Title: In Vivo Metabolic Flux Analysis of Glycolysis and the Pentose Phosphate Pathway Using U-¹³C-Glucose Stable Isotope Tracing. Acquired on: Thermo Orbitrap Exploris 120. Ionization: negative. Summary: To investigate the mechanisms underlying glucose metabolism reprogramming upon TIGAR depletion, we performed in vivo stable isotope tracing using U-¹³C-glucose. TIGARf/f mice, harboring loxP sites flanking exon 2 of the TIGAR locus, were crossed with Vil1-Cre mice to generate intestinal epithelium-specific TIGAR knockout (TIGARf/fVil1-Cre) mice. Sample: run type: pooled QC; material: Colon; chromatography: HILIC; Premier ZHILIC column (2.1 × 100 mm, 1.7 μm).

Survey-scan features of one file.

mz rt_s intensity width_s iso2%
113.0357 265 1.5e6 1 -
191.0197 265 7.7e5 3 -
201.0710 265 4.4e5 4 -
671.1967 265 4.2e5 5 -
321.0828 265 4.0e5 2 -
292.0722 265 3.6e5 5 -
168.0778 265 3.5e5 4 -
348.0871 265 2.8e5 2 -
648.6743 265 2.6e5 2 -
75.0088 265 1.3e6 5 -
1027.4037 265 4.5e5 4 -
806.2780 265 2.5e5 5 -
105.0193 265 2.0e5 5 -
114.0197 266 9.5e5 2 -
305.1355 266 9.0e5 6 -
832.3013 266 5.4e5 4 -
245.1143 266 3.6e5 7 -
228.0642 266 2.3e5 2 -
852.3039 266 3.3e5 2 -
388.1490 266 1.4e6 3 -
129.0194 266 7.8e5 1 -
595.2014 266 2.5e5 2 -
105.0386 266 2.3e5 1 -
102.0561 266 2.0e5 4 -
361.1381 267 1.6e6 2 -
299.0972 267 8.8e5 3 -
213.0493 267 2.5e5 7 -
285.0817 267 1.5e6 3 -
272.0864 267 1.4e6 3 -
259.0129 267 4.2e5 4 -
187.1088 267 3.5e5 4 -
230.1146 267 3.2e5 3 -
216.0238 268 7.6e5 2 -
262.0544 268 2.7e5 3 -
307.0671 269 1.2e6 2 -
112.0517 269 5.8e5 3 -
99.0088 269 4.0e5 6 -
196.0285 269 3.2e5 2 -
232.0632 269 2.6e5 3 -
290.0340 269 2.2e5 8 -
